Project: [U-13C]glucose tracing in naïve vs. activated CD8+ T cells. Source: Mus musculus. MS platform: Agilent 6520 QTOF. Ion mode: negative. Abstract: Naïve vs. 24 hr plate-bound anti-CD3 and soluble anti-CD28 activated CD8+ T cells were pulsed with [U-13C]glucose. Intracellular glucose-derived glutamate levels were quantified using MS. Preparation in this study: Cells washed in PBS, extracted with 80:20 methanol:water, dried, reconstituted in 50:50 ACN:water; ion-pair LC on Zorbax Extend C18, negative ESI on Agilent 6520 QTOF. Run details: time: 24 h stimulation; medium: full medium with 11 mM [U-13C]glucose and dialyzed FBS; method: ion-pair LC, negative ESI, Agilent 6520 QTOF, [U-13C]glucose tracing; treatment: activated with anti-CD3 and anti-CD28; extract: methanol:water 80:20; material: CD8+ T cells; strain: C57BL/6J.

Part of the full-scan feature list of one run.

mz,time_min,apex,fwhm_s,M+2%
329.047,7.28,1.4e3,4,-
372.075,7.28,1.6e3,2,-
451.122,7.28,1.4e3,2,-
337.014,7.29,2.0e3,2,-
330.053,7.29,1.5e3,5,-
334.004,7.29,3.2e3,1,-
306.077,7.29,1.8e3,4,-
451.091,7.30,1.5e3,1,-
282.035,7.30,3.9e3,4,-
315.035,7.30,3.8e3,2,-
454.096,7.30,1.6e3,1,-
495.086,7.31,3.7e3,3,11
285.045,7.31,1.5e3,3,-
474.152,7.31,1.3e3,3,-
498.096,7.31,2.4e3,2,-
337.090,7.31,1.4e3,2,-
429.104,7.31,3.2e3,2,-
432.114,7.31,2.8e3,2,-
219.061,7.32,2.8e3,3,-
861.220,7.32,2.6e3,3,-
612.170,7.32,3.0e3,2,-
615.181,7.32,3.0e3,3,-
475.146,7.32,2.3e3,3,-
981.310,7.32,1.7e3,2,-
864.231,7.32,1.5e3,3,-
798.246,7.32,1.2e3,2,-
140.011,7.32,1.2e3,3,-
766.256,7.33,2.2e3,2,-
1129.378,7.33,1.9e3,2,17
978.304,7.33,1.4e3,2,28
1044.289,7.33,1.2e3,3,-
1132.391,7.33,1.2e3,2,-
291.077,7.33,1.2e3,4,-
946.312,7.33,3.7e3,3,-
763.246,7.33,3.4e3,3,15
949.323,7.33,2.3e3,2,-
1097.389,7.34,2.1e3,3,-
914.320,7.35,2.6e3,3,-
313.135,7.35,1.9e3,3,-
628.156,7.35,1.2e3,4,-
950.303,7.35,2.1e3,4,34
411.129,7.35,1.4e3,5,-
769.232,7.35,1.4e3,5,-
584.167,7.35,3.7e3,6,-
122.985,7.35,1.5e3,7,-
1195.363,7.35,1.5e3,4,-
982.310,7.35,1.5e3,5,-
586.166,7.35,1.4e3,6,-
1012.297,7.36,3.9e3,5,16
420.160,7.36,1.3e3,3,-
767.234,7.36,3.2e3,5,-
616.178,7.37,2.8e3,7,-
799.243,7.37,2.7e3,5,-
420.156,7.37,1.7e3,8,-
927.205,7.37,1.4e3,5,-
662.180,7.37,1.2e3,6,-
133.029,7.37,1.4e3,7,-
851.211,7.38,1.7e3,4,-
184.037,7.38,1.3e3,4,-
744.141,7.38,1.9e3,6,-
714.156,7.38,1.3e3,3,-
219.045,7.39,1.3e3,5,-
260.088,7.40,1.8e3,3,-
531.089,7.40,1.3e3,6,-
194.948,7.41,1.5e3,3,-
668.143,7.41,1.2e3,7,-
766.125,7.41,1.2e3,2,-
219.041,7.41,1.2e3,1,-
583.057,7.42,1.7e3,5,-
348.021,7.42,1.2e3,4,-
378.007,7.43,1.5e3,6,-
536.125,7.44,1.5e3,5,-
535.121,7.45,2.4e3,5,-
194.946,7.45,2.0e3,7,-
728.252,7.46,1.2e3,3,-
230.072,7.46,1.7e3,1,-
98.962,7.46,1.2e3,3,-
192.023,7.47,2.9e3,5,-
276.085,7.47,2.6e3,2,-
132.867,7.47,1.3e3,7,-
148.052,7.47,1.3e3,4,-
295.050,7.47,1.3e3,4,-
353.060,7.48,4.8e3,6,-
221.052,7.48,3.9e3,3,-
197.039,7.48,3.5e3,5,-
146.046,7.48,3.2e3,3,-
230.074,7.48,1.8e3,3,-
355.065,7.48,1.5e3,7,-
443.034,7.48,1.3e3,1,-
136.043,7.48,2.1e3,4,-
278.041,7.48,1.7e3,4,-
98.959,7.48,1.3e3,9,-
335.129,7.48,3.1e3,3,-
319.064,7.48,2.7e3,4,-
366.110,7.48,1.7e3,3,-
69.069,7.48,1.5e3,2,-
310.089,7.48,1.4e3,4,-
347.040,7.48,1.4e3,5,-
299.008,7.48,1.2e3,3,-
341.107,7.48,1.2e3,3,-
